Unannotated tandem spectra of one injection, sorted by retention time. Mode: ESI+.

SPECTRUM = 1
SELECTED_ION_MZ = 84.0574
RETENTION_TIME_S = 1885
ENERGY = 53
56.0499; 100
55.6326; 33
//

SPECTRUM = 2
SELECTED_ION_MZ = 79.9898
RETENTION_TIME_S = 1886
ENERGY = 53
57.7404; 100
53.0219; 82
//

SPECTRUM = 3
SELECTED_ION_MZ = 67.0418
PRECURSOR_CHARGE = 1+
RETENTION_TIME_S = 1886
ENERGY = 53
60.7792; 100
52.7223; 96
//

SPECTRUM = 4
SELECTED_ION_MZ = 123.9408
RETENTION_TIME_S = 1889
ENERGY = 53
77.0913; 100
92.0010; 68
82.9451; 28
59.0678; 25
70.0819; 21
87.9553; 21
50.9577; 19
//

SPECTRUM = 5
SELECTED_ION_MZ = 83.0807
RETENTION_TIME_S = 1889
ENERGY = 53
75.7403; 100
61.9517; 87
50.0074; 82
66.7724; 78
//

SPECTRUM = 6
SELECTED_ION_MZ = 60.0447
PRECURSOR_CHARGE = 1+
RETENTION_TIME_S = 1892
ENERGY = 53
57.7281; 100
//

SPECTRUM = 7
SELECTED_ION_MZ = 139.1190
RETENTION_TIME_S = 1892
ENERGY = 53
92.1104; 100
121.0397; 87
98.0603; 82
93.0449; 39
121.0835; 35
92.0048; 34
98.0712; 30
135.8901; 26
//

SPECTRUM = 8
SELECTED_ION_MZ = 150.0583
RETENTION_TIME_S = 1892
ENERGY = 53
56.0498; 100
61.0109; 65
104.0528; 57
133.0315; 55
92.0047; 34
51.9743; 32
50.0208; 31
//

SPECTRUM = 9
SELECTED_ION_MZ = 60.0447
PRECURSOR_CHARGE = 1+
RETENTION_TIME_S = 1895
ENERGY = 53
60.0811; 100
60.0447; 9
58.8908; 1
//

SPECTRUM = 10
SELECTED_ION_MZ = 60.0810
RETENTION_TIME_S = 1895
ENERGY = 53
60.0811; 100
60.0447; 8
//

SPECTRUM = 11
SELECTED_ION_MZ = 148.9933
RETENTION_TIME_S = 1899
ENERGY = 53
92.0060; 100
88.6211; 93
91.8510; 89
128.9982; 88
66.0197; 85
101.7148; 81
59.5074; 76
//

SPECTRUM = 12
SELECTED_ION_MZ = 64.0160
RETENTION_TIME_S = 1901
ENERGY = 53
64.0185; 100
59.2825; 63
53.9618; 54
//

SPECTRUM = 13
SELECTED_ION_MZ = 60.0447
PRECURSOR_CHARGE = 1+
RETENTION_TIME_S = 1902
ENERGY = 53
57.2641; 100
50.0687; 94
//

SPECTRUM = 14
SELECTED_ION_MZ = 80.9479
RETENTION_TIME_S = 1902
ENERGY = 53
54.0342; 100
53.9979; 47
//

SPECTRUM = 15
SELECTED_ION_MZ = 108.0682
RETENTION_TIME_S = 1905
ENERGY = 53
62.9998; 100
72.0808; 82
79.8925; 69
//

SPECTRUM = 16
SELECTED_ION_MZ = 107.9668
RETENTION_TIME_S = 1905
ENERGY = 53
62.9998; 100
67.0716; 30
//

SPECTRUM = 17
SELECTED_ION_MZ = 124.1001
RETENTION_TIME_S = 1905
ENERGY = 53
77.0915; 100
59.0681; 37
92.0006; 34
79.0541; 34
95.0490; 27
87.9450; 26
//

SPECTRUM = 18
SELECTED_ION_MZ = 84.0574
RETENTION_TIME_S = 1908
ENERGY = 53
56.0498; 100
60.2069; 33
52.2169; 24
67.6765; 24
55.2044; 24
//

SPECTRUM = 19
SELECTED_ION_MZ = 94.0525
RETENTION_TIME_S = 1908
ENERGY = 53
92.0044; 100
52.0185; 38
94.0527; 36
72.9436; 33
53.9461; 31
//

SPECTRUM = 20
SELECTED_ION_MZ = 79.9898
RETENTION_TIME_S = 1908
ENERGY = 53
60.4624; 100
73.7700; 91
63.1392; 85
//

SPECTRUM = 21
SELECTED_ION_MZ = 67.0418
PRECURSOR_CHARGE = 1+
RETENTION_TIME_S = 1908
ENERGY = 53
60.8266; 100
59.3434; 94
57.3095; 88
60.6119; 82
//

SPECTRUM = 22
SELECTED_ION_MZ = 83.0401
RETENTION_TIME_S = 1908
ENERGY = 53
73.2453; 100
58.7586; 73
53.1413; 73
//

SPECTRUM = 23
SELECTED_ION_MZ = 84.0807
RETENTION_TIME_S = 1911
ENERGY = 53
84.0809; 100
56.0499; 39
//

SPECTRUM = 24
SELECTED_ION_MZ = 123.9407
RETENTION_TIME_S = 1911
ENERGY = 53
77.0912; 100
59.0679; 34
//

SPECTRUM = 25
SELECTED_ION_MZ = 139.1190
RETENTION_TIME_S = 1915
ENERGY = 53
92.1103; 100
121.0398; 95
98.0599; 57
93.0450; 41
80.1004; 29
//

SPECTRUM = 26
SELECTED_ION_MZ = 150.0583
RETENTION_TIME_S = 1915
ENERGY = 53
61.0109; 100
56.0498; 88
104.0527; 66
133.0318; 57
83.8799; 43
52.9824; 37
//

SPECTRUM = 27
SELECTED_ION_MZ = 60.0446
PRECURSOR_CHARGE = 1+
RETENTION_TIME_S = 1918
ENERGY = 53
60.0811; 100
60.0447; 8
//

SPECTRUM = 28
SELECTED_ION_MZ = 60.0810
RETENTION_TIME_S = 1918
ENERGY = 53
60.0811; 100
60.0447; 9
//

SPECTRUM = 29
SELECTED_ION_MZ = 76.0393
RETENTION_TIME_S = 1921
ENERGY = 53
58.0653; 100
66.6815; 45
71.5110; 40
58.2850; 39
56.9991; 36
//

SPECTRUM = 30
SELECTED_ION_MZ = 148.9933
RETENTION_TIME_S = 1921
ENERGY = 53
92.0041; 100
55.0092; 61
69.7061; 60
89.4966; 60
116.2337; 60
//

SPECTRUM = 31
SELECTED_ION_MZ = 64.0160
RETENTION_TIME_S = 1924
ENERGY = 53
64.0184; 100
56.4170; 68
51.4471; 65
50.6742; 64
//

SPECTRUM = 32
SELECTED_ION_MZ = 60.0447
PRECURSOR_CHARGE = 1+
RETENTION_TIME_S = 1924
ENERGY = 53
51.0988; 100
//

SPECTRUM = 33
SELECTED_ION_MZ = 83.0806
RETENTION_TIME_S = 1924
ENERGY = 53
74.0964; 100
71.0977; 33
57.0601; 33
60.9185; 28
//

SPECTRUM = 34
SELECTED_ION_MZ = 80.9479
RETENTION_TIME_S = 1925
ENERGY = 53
54.0342; 100
53.9979; 48
//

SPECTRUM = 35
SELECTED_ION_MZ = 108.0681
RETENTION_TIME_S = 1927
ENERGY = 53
92.0017; 100
62.9997; 77
//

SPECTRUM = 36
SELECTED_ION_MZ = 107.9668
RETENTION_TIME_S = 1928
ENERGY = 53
62.9998; 100
67.0418; 30
//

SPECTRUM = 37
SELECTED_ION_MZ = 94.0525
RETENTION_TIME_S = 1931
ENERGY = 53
91.9664; 100
90.0382; 98
52.0187; 88
//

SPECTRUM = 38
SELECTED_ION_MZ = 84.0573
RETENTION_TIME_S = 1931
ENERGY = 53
56.0497; 100
68.0848; 29
//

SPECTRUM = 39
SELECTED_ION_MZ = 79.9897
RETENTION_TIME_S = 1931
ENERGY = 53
66.0558; 100
57.8633; 98
54.3470; 93
//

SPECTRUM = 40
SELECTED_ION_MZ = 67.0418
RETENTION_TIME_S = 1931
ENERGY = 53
54.2284; 100
//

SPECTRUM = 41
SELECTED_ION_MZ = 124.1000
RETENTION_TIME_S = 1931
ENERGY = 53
77.0912; 100
92.0010; 75
81.0535; 27
112.9349; 26
78.9387; 24
//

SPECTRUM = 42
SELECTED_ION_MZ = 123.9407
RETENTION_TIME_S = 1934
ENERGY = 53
77.0915; 100
92.0031; 80
59.0680; 25
109.0585; 23
73.0817; 23
95.9387; 22
97.9855; 22
//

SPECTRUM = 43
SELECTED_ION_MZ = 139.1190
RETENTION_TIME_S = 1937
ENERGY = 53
92.1104; 100
121.0399; 91
93.0447; 58
98.0604; 52
//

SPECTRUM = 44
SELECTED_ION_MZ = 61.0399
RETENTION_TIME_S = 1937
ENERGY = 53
61.0399; 100
50.9288; 15
52.4449; 14
56.1271; 13
//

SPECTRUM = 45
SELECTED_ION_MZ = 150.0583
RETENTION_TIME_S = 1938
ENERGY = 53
104.0529; 100
61.0109; 62
56.0498; 57
//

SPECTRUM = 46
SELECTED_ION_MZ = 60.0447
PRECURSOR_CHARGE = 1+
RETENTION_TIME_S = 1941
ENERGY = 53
60.0811; 100
60.0447; 9
//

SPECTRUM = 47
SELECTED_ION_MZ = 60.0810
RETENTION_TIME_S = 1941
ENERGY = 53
60.0811; 100
60.0447; 9
//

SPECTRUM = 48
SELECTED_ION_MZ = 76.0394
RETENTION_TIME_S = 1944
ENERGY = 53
58.0655; 100
//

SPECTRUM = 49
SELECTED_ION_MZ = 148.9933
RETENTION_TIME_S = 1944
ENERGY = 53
92.0045; 100
140.9050; 86
102.0749; 80
97.8892; 69
98.0317; 66
//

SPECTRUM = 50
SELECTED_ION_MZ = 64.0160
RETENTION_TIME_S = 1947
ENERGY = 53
64.0185; 100
//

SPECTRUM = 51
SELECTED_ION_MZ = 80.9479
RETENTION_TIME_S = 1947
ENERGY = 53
54.0342; 100
53.9979; 43
//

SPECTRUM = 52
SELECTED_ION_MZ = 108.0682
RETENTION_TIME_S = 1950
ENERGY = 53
62.9998; 100
59.8943; 31
//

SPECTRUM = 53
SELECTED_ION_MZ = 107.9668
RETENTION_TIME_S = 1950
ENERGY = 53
63.0002; 100
92.0045; 93
//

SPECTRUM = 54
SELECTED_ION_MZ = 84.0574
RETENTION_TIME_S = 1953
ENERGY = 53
56.0498; 100
62.9599; 41
//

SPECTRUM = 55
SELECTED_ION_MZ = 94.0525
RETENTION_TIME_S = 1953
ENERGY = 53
52.0185; 100
53.0265; 82
91.0471; 79
67.0420; 70
62.0920; 68
//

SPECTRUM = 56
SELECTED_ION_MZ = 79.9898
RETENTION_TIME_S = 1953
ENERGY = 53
61.9873; 100
50.5800; 91
54.3367; 90
//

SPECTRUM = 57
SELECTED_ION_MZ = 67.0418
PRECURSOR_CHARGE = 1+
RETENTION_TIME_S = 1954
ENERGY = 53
56.8631; 100
62.5832; 99
56.5515; 96
//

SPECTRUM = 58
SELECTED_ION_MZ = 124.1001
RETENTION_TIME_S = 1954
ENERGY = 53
77.0912; 100
58.4564; 24
54.1253; 23
//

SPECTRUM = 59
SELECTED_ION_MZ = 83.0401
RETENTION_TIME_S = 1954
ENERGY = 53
52.4059; 100
//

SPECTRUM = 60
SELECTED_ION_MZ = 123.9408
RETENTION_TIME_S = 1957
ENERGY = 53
77.0913; 100
92.0018; 80
59.0680; 37
//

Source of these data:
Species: Mus musculus
Instrument: Thermo Q Exactive Orbitrap
Treatment: intracerebroventricular leptin
Time: 4 h after injection
Dose: 3 µg per mouse
Material: duodenum intestinal content
This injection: treatment group: Leptin; chromatography: HILIC; Merck SeQuant ZIC-HILIC (150 x 2.1 mm, 5 µm)
Dataset: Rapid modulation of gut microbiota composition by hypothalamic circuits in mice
